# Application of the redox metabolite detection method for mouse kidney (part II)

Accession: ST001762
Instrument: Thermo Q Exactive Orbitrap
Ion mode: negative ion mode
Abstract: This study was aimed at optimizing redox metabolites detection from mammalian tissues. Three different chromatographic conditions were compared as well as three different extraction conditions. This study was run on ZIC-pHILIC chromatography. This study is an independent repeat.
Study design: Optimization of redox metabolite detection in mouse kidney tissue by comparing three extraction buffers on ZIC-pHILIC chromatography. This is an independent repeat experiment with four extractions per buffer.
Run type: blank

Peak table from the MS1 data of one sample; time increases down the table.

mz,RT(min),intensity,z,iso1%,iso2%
520.186,3.10,6.0e4,-,-,-
127.076,3.10,3.9e5,-,-,-
323.161,3.10,3.0e5,-,-,-
215.056,3.10,2.8e5,-,-,-
311.114,3.10,2.8e5,-,-,-
196.061,3.10,2.8e5,-,-,-
476.214,3.10,2.4e5,-,-,-
144.975,3.10,2.1e5,-,-,-
346.166,3.10,2.1e5,-,-,-
289.129,3.10,2.0e5,-,-,-
256.119,3.10,2.0e5,-,-,-
146.025,3.10,1.9e5,-,-,-
207.114,3.10,1.9e5,-,-,-
204.088,3.10,1.9e5,-,-,-
172.992,3.10,1.8e5,-,-,-
125.900,3.10,1.7e5,-,-,-
363.145,3.10,1.6e5,-,-,-
163.062,3.10,1.6e5,-,-,-
355.140,3.10,1.4e5,-,-,-
170.028,3.10,1.3e5,-,-,-
75.045,3.10,1.3e5,-,-,-
371.066,3.10,1.2e5,-,-,-
161.579,3.10,1.2e5,-,-,-
255.087,3.10,1.2e5,-,-,-
305.212,3.10,1.2e5,-,-,-
105.056,3.10,1.1e5,-,-,-
90.971,3.10,1.1e5,-,-,-
257.103,3.10,1.1e5,-,-,-
284.114,3.10,1.0e5,-,-,-
266.103,3.10,9.4e4,-,-,-
381.190,3.10,9.4e4,-,-,-
423.202,3.10,9.1e4,-,-,-
291.135,3.10,8.8e4,-,-,-
225.077,3.10,8.8e4,-,-,-
380.173,3.10,8.3e4,-,-,-
234.158,3.10,8.3e4,-,-,-
367.154,3.10,8.1e4,-,-,-
331.267,3.10,7.2e4,-,-,-
221.093,3.10,6.8e4,-,-,-
243.098,3.10,6.4e4,-,-,-
247.119,3.10,6.4e4,-,-,-
299.133,3.10,6.1e4,-,-,-
251.040,3.10,6.0e4,-,-,-
245.066,3.10,5.9e4,-,-,-
173.045,3.13,3.8e5,-,-,-
277.108,3.13,3.3e5,-,-,-
503.207,3.13,1.8e5,1,10,-
211.109,3.13,1.8e5,-,-,-
112.040,3.13,1.5e5,-,-,-
122.967,3.13,1.3e5,-,-,-
197.093,3.13,1.3e5,-,-,-
164.035,3.13,1.2e5,-,-,-
299.113,3.13,1.2e5,-,-,-
266.010,3.13,1.1e5,-,-,-
198.113,3.13,1.0e5,-,-,-
237.091,3.13,9.5e4,-,-,-
438.213,3.13,8.9e4,-,-,-
242.603,3.13,8.3e4,-,-,-
114.056,3.13,8.0e4,-,-,-
271.082,3.13,7.7e4,-,-,-
281.114,3.13,7.6e4,-,-,-
291.087,3.13,6.6e4,-,-,-
340.141,3.13,6.1e4,-,-,-
246.106,3.13,6.0e4,-,-,-
151.040,3.15,3.9e5,-,-,-
260.129,3.15,3.1e5,-,-,-
402.177,3.15,2.9e5,-,-,-
216.088,3.15,2.5e5,-,-,-
393.177,3.15,2.1e5,-,-,-
119.050,3.15,1.9e5,-,-,-
282.135,3.15,1.8e5,-,-,-
139.938,3.15,1.8e5,-,-,-
137.036,3.15,1.7e5,-,-,-
210.113,3.15,1.2e5,-,-,-
506.239,3.15,1.1e5,-,-,-
213.143,3.15,1.1e5,-,-,-
352.143,3.15,1.1e5,-,-,-
136.948,3.15,1.1e5,-,-,-
446.203,3.15,1.0e5,-,-,-
236.140,3.15,1.0e5,-,-,-
265.164,3.15,9.3e4,-,-,-
240.143,3.15,8.8e4,-,-,-
249.170,3.15,8.7e4,-,-,-
227.129,3.15,8.6e4,-,-,-
326.161,3.15,8.1e4,-,-,-
299.044,3.15,8.1e4,-,-,-
223.076,3.15,8.1e4,-,-,-
354.156,3.15,7.5e4,-,-,-
287.133,3.15,7.3e4,-,-,-
273.076,3.15,6.0e4,-,-,-
230.103,3.15,5.9e4,-,-,-
341.136,3.15,5.7e4,-,-,-
278.140,3.17,4.3e5,-,-,-
403.209,3.17,9.4e4,-,-,-
182.964,3.18,3.4e5,-,-,-
317.144,3.18,3.2e5,-,-,-
181.062,3.18,2.7e5,-,-,-
271.119,3.18,2.0e5,-,-,-
214.072,3.18,1.8e5,-,-,-
158.054,3.18,1.6e5,-,-,-
203.056,3.18,1.4e5,-,-,-
98.025,3.18,1.4e5,-,-,-
436.165,3.18,1.3e5,-,-,-
191.129,3.18,1.2e5,-,-,-
229.108,3.18,9.8e4,-,-,-
253.108,3.18,7.8e4,-,-,-
265.119,3.18,7.3e4,-,-,-
251.040,3.18,6.8e4,-,-,-
334.138,3.18,6.4e4,-,-,-
327.156,3.18,6.4e4,-,-,-
279.135,3.18,6.3e4,-,-,-
133.014,3.20,3.9e5,-,-,-
454.175,3.20,2.4e5,1,10,-
173.071,3.20,2.2e5,-,-,-
177.066,3.20,1.9e5,-,-,-
187.097,3.20,1.7e5,-,-,-
280.621,3.20,1.7e5,-,-,-
118.051,3.20,1.5e5,-,-,-
275.129,3.20,1.5e5,-,-,-
144.038,3.20,1.3e5,-,-,-
196.976,3.20,1.3e5,-,-,-
270.101,3.20,1.1e5,-,-,-
228.124,3.20,9.9e4,-,-,-
396.167,3.20,9.8e4,-,-,-
139.076,3.20,9.3e4,-,-,-
267.098,3.20,7.7e4,-,-,-
300.109,3.20,6.8e4,-,-,-
308.048,3.20,6.6e4,-,-,-
280.207,3.20,6.4e4,-,-,-
244.083,3.20,6.2e4,-,-,-
332.085,3.20,6.1e4,-,-,-
462.995,3.20,6.0e4,-,-,-
212.093,3.22,4.5e5,-,-,-
408.170,3.22,2.6e5,-,-,-
169.053,3.22,2.4e5,-,-,-
169.123,3.22,1.8e5,-,-,-
172.000,3.22,1.6e5,-,-,-
184.961,3.22,1.5e5,-,-,-
224.083,3.22,1.4e5,-,-,-
235.606,3.22,1.3e5,-,-,-
103.004,3.22,9.8e4,-,-,-
283.256,3.22,7.9e4,-,-,-
394.155,3.22,7.6e4,-,-,-
238.575,3.22,7.4e4,-,-,-
405.170,3.22,7.3e4,-,-,-
222.021,3.22,7.2e4,-,-,-
225.096,3.22,7.0e4,-,-,-
366.036,3.22,6.9e4,-,-,-
504.191,3.22,6.8e4,-,-,-
117.036,3.22,6.7e4,-,-,-
230.103,3.22,6.5e4,-,-,-
252.124,3.22,6.2e4,-,-,-
341.136,3.22,6.1e4,-,-,-
256.138,3.22,6.0e4,-,-,-
634.255,3.22,5.9e4,-,-,-
145.123,3.25,2.3e5,-,-,-
209.091,3.25,2.1e5,-,-,-
280.236,3.25,2.1e5,-,-,-
205.160,3.25,1.9e5,-,-,-
167.071,3.25,1.6e5,-,-,-
72.993,3.25,1.6e5,-,-,-
125.900,3.25,1.6e5,-,-,-
175.061,3.25,1.5e5,-,-,-
258.134,3.25,1.5e5,-,-,-
172.098,3.25,1.3e5,-,-,-
407.186,3.25,1.2e5,-,-,-
270.252,3.25,9.9e4,-,-,-
392.175,3.25,8.1e4,-,-,-
253.087,3.25,7.2e4,-,-,-
490.411,3.25,6.8e4,-,-,-
268.236,3.25,6.7e4,-,-,-
276.124,3.25,6.5e4,-,-,-
381.170,3.25,6.5e4,-,-,-
353.200,3.25,5.9e4,-,-,-
235.170,3.27,4.2e5,-,-,-
174.077,3.27,3.2e5,-,-,-
223.028,3.27,1.9e5,-,-,-
172.142,3.27,1.6e5,-,-,-
116.959,3.27,1.5e5,-,-,-
122.025,3.27,1.5e5,-,-,-
86.025,3.27,1.3e5,-,-,-
381.190,3.27,1.1e5,-,-,-
249.171,3.27,1.0e5,-,-,-
419.185,3.27,1.0e5,-,-,-
225.150,3.27,1.0e5,-,-,-
131.061,3.27,9.6e4,-,-,-
221.154,3.27,8.7e4,-,-,-
318.146,3.27,8.2e4,-,-,-
400.184,3.27,7.9e4,-,-,-
452.160,3.27,7.7e4,-,-,-
325.156,3.27,7.7e4,-,-,-
257.239,3.27,7.6e4,-,-,-
283.130,3.27,7.1e4,-,-,-
237.092,3.27,7.0e4,-,-,-
404.194,3.27,7.0e4,-,-,-
331.268,3.27,6.8e4,-,-,-
295.264,3.27,6.0e4,-,-,-
269.114,3.27,5.8e4,-,-,-
592.277,3.27,5.8e4,-,-,-
437.196,3.27,5.7e4,-,-,-
146.046,3.30,3.2e5,-,-,-
297.047,3.30,2.9e5,-,-,-
261.098,3.30,1.6e5,-,-,-
170.095,3.30,1.3e5,-,-,-
250.611,3.30,1.0e5,-,-,-
285.134,3.30,9.1e4,-,-,-
297.243,3.30,8.7e4,-,-,-
251.103,3.30,8.4e4,-,-,-
230.103,3.30,6.9e4,-,-,-
243.124,3.30,6.8e4,-,-,-
312.117,3.30,6.3e4,-,-,-
251.040,3.30,6.2e4,-,-,-
268.071,3.30,6.1e4,-,-,-
267.233,3.32,3.1e5,-,-,-
234.106,3.32,3.9e5,-,-,-
297.153,3.32,3.7e5,-,-,-
313.143,3.32,3.3e5,-,-,-
256.086,3.32,2.5e5,-,-,-
238.074,3.32,2.4e5,-,-,-
239.103,3.32,2.1e5,-,-,-
271.097,3.32,1.7e5,-,-,-
129.019,3.40,4.4e5,-,-,-
152.035,3.40,1.7e5,-,-,-
103.040,3.42,4.2e5,-,-,-
128.035,3.42,3.7e5,-,-,-
313.144,3.42,3.7e5,-,-,-
88.004,3.42,3.3e5,-,-,-
162.893,3.42,3.2e5,-,-,-
170.574,3.42,3.1e5,-,-,-
96.960,3.42,2.9e5,-,-,-
110.025,3.42,2.9e5,-,-,-
271.097,3.42,2.8e5,-,-,-
163.051,3.42,2.7e5,-,-,-
181.069,3.42,2.7e5,-,-,-
139.015,3.42,2.3e5,-,-,-
160.893,3.42,2.3e5,-,-,-
74.991,3.42,2.3e5,-,-,-
182.009,3.42,2.3e5,-,-,-
159.894,3.42,2.2e5,-,-,-
155.053,3.42,2.1e5,-,-,-
130.051,3.42,2.1e5,-,-,-
259.145,3.42,2.0e5,-,-,-
156.895,3.42,1.8e5,-,-,-
238.074,3.42,1.8e5,-,-,-
296.117,3.42,1.7e5,-,-,-
181.014,3.42,1.5e5,-,-,-
146.025,3.42,1.4e5,-,-,-
239.103,3.42,1.4e5,-,-,-
112.004,3.42,1.1e5,-,-,-
280.621,3.42,9.1e4,-,-,-
225.124,3.42,7.5e4,-,-,-
258.113,3.42,7.0e4,-,-,-
457.145,3.42,6.8e4,-,-,-
300.076,3.42,6.5e4,-,-,-
243.099,3.42,5.8e4,-,-,-
322.177,3.42,5.8e4,-,-,-
250.611,3.44,1.1e5,-,-,-
288.058,3.45,4.4e5,-,-,-
269.248,3.45,4.2e5,1,20,-
185.045,3.45,3.9e5,-,-,-
126.056,3.45,3.9e5,-,-,-
244.012,3.45,3.8e5,-,-,-
112.999,3.45,3.8e5,-,-,-
154.051,3.45,3.7e5,-,-,-
270.101,3.45,3.7e5,-,-,-
297.153,3.45,3.6e5,1,25,-
79.957,3.45,3.5e5,-,-,-
155.569,3.45,3.5e5,-,-,-
168.066,3.45,3.4e5,-,-,-
112.016,3.45,3.3e5,-,-,-
173.587,3.45,3.3e5,-,-,-
256.086,3.45,3.2e5,-,-,-
135.056,3.45,2.9e5,-,-,-
267.233,3.45,2.8e5,-,-,-
141.056,3.45,2.8e5,-,-,-
224.093,3.45,2.7e5,-,-,-
96.985,3.45,2.7e5,-,-,-
185.082,3.45,2.7e5,-,-,-
177.066,3.45,2.7e5,-,-,-
245.103,3.45,2.6e5,-,-,-
92.022,3.45,2.6e5,-,-,-
379.138,3.45,2.5e5,1,31,-
155.035,3.45,2.4e5,-,-,-
261.098,3.45,2.4e5,-,-,-
109.041,3.45,2.4e5,-,-,-
142.051,3.45,2.4e5,-,-,-
155.077,3.45,2.4e5,-,-,-
127.040,3.45,2.3e5,-,-,-
309.145,3.45,2.2e5,-,-,-
114.020,3.45,2.2e5,-,-,-
166.045,3.45,2.2e5,-,-,-
88.040,3.45,2.0e5,-,-,-
213.077,3.45,2.0e5,-,-,-
101.024,3.45,1.9e5,-,-,-
268.119,3.45,1.9e5,-,-,-
249.611,3.45,1.8e5,-,-,-
231.087,3.45,1.8e5,-,-,-
125.061,3.45,1.7e5,-,-,-
172.000,3.45,1.6e5,-,-,-
173.071,3.45,1.5e5,-,-,-
286.129,3.45,1.5e5,-,-,-
225.186,3.45,1.5e5,-,-,-
99.045,3.45,1.4e5,-,-,-
476.214,3.45,1.4e5,-,-,-
144.067,3.45,1.4e5,-,-,-
184.098,3.45,1.4e5,-,-,-
228.088,3.45,1.3e5,-,-,-
168.030,3.45,1.3e5,-,-,-
127.051,3.45,1.3e5,-,-,-
124.040,3.45,1.2e5,-,-,-
393.178,3.45,1.2e5,-,-,-
237.610,3.45,1.2e5,-,-,-
305.212,3.45,1.1e5,-,-,-
238.122,3.45,1.1e5,-,-,-
330.171,3.45,1.1e5,-,-,-
403.158,3.45,1.1e5,-,-,-
634.255,3.45,1.0e5,-,-,-
172.142,3.45,9.9e4,-,-,-
132.030,3.45,9.6e4,-,-,-
122.048,3.45,9.6e4,-,-,-
195.077,3.45,8.8e4,-,-,-
367.359,3.45,7.9e4,-,-,-
410.967,3.45,7.8e4,-,-,-
381.170,3.45,7.7e4,-,-,-
238.108,3.47,1.2e5,-,-,-
129.092,3.47,4.4e5,-,-,-
198.077,3.47,4.3e5,-,-,-
166.047,3.47,4.0e5,-,-,-
186.077,3.47,4.0e5,-,-,-
223.109,3.47,3.8e5,-,-,-
133.087,3.47,3.7e5,-,-,-
200.093,3.47,2.6e5,-,-,-
212.093,3.47,2.5e5,-,-,-
113.061,3.47,2.4e5,-,-,-
211.098,3.47,1.8e5,-,-,-
199.061,3.47,1.6e5,-,-,-
210.074,3.47,1.6e5,-,-,-
278.140,3.47,1.5e5,-,-,-
127.076,3.47,1.5e5,-,-,-
182.082,3.47,1.3e5,-,-,-
358.142,3.47,1.2e5,-,-,-
224.013,3.47,1.2e5,-,-,-
239.202,3.47,1.1e5,-,-,-
298.130,3.47,1.1e5,-,-,-
309.174,3.47,1.0e5,-,-,-
175.061,3.47,1.0e5,-,-,-
300.145,3.47,1.0e5,-,-,-
266.010,3.47,9.8e4,-,-,-
222.021,3.47,6.7e4,-,-,-
454.175,3.47,6.1e4,-,-,-
436.165,3.47,6.0e4,-,-,-
235.606,3.47,5.9e4,-,-,-
297.145,3.47,5.8e4,-,-,-
287.114,3.47,5.7e4,-,-,-
236.140,3.49,6.3e4,-,-,-
166.060,3.50,3.1e5,-,-,-
85.032,3.50,1.7e5,-,-,-
152.072,3.50,1.5e5,-,-,-
116.959,3.50,1.4e5,-,-,-
196.061,3.50,1.1e5,-,-,-
333.134,3.50,1.0e5,1,9,-
207.050,3.50,8.9e4,-,-,-
299.044,3.50,6.5e4,-,-,-
230.103,3.50,6.3e4,-,-,-
221.182,3.50,6.1e4,-,-,-
383.182,3.50,5.9e4,-,-,-
125.900,3.52,2.0e5,-,-,-
204.088,3.52,1.4e5,-,-,-
151.076,3.52,1.1e5,-,-,-
103.004,3.52,1.1e5,-,-,-
275.129,3.52,1.1e5,-,-,-
197.093,3.52,9.0e4,-,-,-
397.198,3.52,6.7e4,-,-,-
137.967,3.52,6.0e4,-,-,-
348.182,3.54,2.3e5,-,-,-
196.976,3.54,1.2e5,-,-,-
217.123,3.54,1.2e5,-,-,-
251.165,3.54,8.8e4,-,-,-
260.129,3.54,8.6e4,-,-,-
566.187,3.54,8.4e4,-,-,-
144.067,3.54,8.3e4,-,-,-
355.140,3.54,7.7e4,-,-,-
313.078,3.54,7.5e4,-,-,-
241.127,3.54,6.7e4,-,-,-
272.018,3.54,6.3e4,-,-,-
238.121,3.54,6.3e4,-,-,-
240.143,3.54,6.2e4,-,-,-
381.374,3.54,5.7e4,-,-,-
311.114,3.57,2.3e5,-,-,-
240.088,3.57,1.9e5,-,-,-
256.119,3.57,1.2e5,-,-,-
164.035,3.57,1.2e5,-,-,-
149.097,3.57,1.0e5,-,-,-
244.985,3.57,9.3e4,-,-,-
229.108,3.57,8.7e4,-,-,-
363.145,3.57,8.6e4,-,-,-
197.082,3.57,8.3e4,-,-,-
159.030,3.57,7.9e4,-,-,-
126.092,3.57,7.9e4,-,-,-
284.114,3.57,7.8e4,-,-,-
